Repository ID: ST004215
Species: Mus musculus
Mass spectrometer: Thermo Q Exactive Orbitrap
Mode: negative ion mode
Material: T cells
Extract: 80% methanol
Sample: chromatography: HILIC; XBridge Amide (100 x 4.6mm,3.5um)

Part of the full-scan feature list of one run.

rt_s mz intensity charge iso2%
471 135.0662 1.8e4 - -
473 65.0144 3.6e5 - -
473 151.0612 3.0e5 1 -
473 187.0379 1.3e5 - -
473 131.0843 1.1e5 - -
473 189.0348 4.4e4 - -
473 211.0821 3.9e4 - -
473 100.0402 3.2e4 - -
473 138.0305 3.1e4 - -
473 172.9578 2.5e4 - -
474 89.0148 9.6e4 - -
474 130.0704 6.2e4 - -
474 280.1036 3.1e4 - -
474 187.0513 2.2e4 - -
474 166.0145 2.0e4 - -
474 176.0465 1.9e4 - -
474 132.8679 1.6e4 - -
476 130.1269 1.0e5 - -
476 256.0592 9.6e4 - -
476 349.1255 3.4e4 - -
476 119.0305 3.1e4 - -
476 164.0580 2.9e4 - -
476 166.0508 2.0e4 - -
476 198.1135 1.9e4 - -
476 187.0419 1.8e4 - -
478 160.9115 4.9e4 - -
478 162.0408 4.5e4 - -
480 130.2428 1.9e5 - -
480 258.0559 3.3e4 - -
480 131.0462 2.3e4 - -
480 140.8410 1.8e4 - -
481 108.9018 7.1e4 - -
481 92.9280 4.4e4 - -
481 130.1042 4.1e4 - -
481 152.0459 2.5e4 - -
481 133.0756 2.4e4 - -
481 215.1285 1.9e4 - -
483 130.0913 2.0e5 - -
483 150.0395 4.9e4 - -
483 208.9344 3.6e4 - -
483 295.1398 3.2e4 - -
483 215.1038 2.9e4 - -
483 129.0921 2.8e4 - -
483 232.0826 2.1e4 - -
485 173.0043 3.4e4 - -
485 89.0435 2.9e4 - -
485 124.0511 2.0e4 - -
487 65.0144 3.9e5 - -
487 224.1039 4.1e4 - -
487 60.0198 3.1e4 - -
487 143.0827 2.3e4 - -
488 241.0117 4.8e4 - -
488 278.9289 2.5e4 - -
488 130.9571 2.4e4 - -
488 135.0200 2.3e4 - -
490 308.0987 1.5e5 - -
490 128.0308 1.4e5 - -
490 128.0306 9.1e4 - -
490 116.0675 7.3e4 - -
490 92.0256 2.2e4 - -
490 164.0789 2.2e4 - -
490 90.0189 2.0e4 - -
492 176.0928 7.3e4 - -
492 129.0326 5.6e4 - -
492 141.0220 3.4e4 - -
492 132.0666 2.1e4 - -
492 228.1432 1.6e4 - -
494 287.0519 1.2e5 - -
494 118.0226 6.5e4 - -
494 119.0383 2.4e4 - -
494 260.1122 2.2e4 - -
494 223.1085 2.0e4 - -
494 282.2517 2.0e4 - -
494 174.0851 1.9e4 - -
494 136.9909 1.7e4 - -
494 270.9156 1.7e4 - -
495 160.0615 3.7e5 1 -
495 124.0404 2.8e5 - -
495 233.1042 9.9e4 - -
495 130.0722 3.0e4 - -
495 214.1448 2.5e4 - -
495 116.0380 2.4e4 - -
495 213.1131 1.6e4 - -
497 167.0210 9.8e4 - -
497 89.0341 7.0e4 - -
497 174.9924 2.8e4 - -
497 258.0384 2.2e4 - -
497 60.0194 2.1e4 - -
497 159.9923 2.0e4 - -
497 192.0877 1.7e4 - -
499 179.0561 3.4e5 1 -
499 89.1134 1.8e5 - -
499 88.9369 1.7e5 - -
499 129.9328 8.9e4 - -
499 141.0116 3.9e4 - -
499 141.1927 1.9e4 - -
500 173.0819 2.4e5 - -
500 89.0150 9.6e4 - -
500 141.0227 4.3e4 - -
500 242.0516 2.9e4 - -
